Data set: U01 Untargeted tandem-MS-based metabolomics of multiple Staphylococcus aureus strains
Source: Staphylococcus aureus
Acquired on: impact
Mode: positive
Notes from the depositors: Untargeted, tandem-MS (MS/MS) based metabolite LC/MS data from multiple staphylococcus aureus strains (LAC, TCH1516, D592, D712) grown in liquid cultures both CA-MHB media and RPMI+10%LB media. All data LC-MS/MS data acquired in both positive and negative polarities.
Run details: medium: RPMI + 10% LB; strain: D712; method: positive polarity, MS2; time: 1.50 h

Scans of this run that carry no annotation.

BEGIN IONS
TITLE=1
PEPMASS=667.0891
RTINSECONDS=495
82.936 4
324.913 3
332.013 3
352.968 3
397.021 3
400.923 3
413.993 3
415.170 4
415.946 5
416.069 3
455.877 3
478.036 3
527.527 3
539.958 6
539.995 5
540.059 4
540.122 3
621.547 3
621.632 3
621.715 7
621.779 8
621.850 4
622.019 100
622.221 3
622.994 19
623.014 19
623.130 7
624.048 3
END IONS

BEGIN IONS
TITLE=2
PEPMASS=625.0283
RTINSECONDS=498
393.970 3
413.976 2
475.992 3
477.988 5
540.007 12
541.009 3
558.019 4
622.028 100
623.031 33
END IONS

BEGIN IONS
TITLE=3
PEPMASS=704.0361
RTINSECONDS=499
213.040 6
285.976 5
302.954 6
306.383 5
350.960 6
402.868 6
442.839 7
505.058 5
538.872 5
587.963 6
644.002 100
645.028 17
END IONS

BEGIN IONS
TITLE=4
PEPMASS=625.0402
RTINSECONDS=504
331.949 2
393.957 4
413.967 3
455.977 3
456.011 2
476.001 3
477.984 5
539.991 12
540.990 3
558.011 5
622.018 100
623.027 32
END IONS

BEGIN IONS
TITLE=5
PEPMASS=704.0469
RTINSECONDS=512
185.033 6
300.137 6
324.990 5
403.930 6
442.387 5
476.854 5
531.707 5
602.010 7
622.047 5
624.033 7
644.014 100
645.001 15
646.036 6
END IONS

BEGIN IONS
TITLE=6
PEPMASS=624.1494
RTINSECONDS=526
393.963 4
415.971 2
455.981 3
475.996 3
477.925 2
477.980 4
540.007 13
540.031 12
541.011 2
557.989 3
558.034 4
621.746 2
622.040 100
END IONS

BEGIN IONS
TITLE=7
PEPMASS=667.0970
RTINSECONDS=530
349.136 4
350.949 4
355.018 5
390.851 6
393.882 3
393.910 3
413.869 4
455.918 4
455.954 4
476.025 5
477.995 10
478.108 4
539.903 6
539.959 8
540.003 11
557.969 3
621.577 4
621.764 6
621.856 20
622.021 100
622.165 32
622.199 32
622.807 5
622.858 4
622.936 8
623.004 12
623.034 18
623.116 12
623.191 8
625.068 4
END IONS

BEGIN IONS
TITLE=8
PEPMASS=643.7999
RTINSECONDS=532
226.005 92
263.037 92
281.002 98
469.939 89
477.946 100
540.002 87
562.001 91
639.983 92
END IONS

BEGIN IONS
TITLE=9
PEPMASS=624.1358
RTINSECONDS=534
331.979 2
393.961 3
393.989 3
414.000 3
415.999 2
456.005 4
475.954 2
476.016 4
478.016 5
540.020 14
541.017 3
558.024 4
622.053 100
END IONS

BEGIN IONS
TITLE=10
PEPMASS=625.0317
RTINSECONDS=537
269.941 2
289.955 2
393.915 2
393.948 3
393.986 3
413.957 3
415.977 3
455.947 3
456.010 4
475.975 3
476.022 4
477.976 6
539.971 12
540.112 3
540.939 3
540.987 4
557.953 4
557.991 4
558.038 4
622.003 100
622.177 27
622.997 34
623.179 9
END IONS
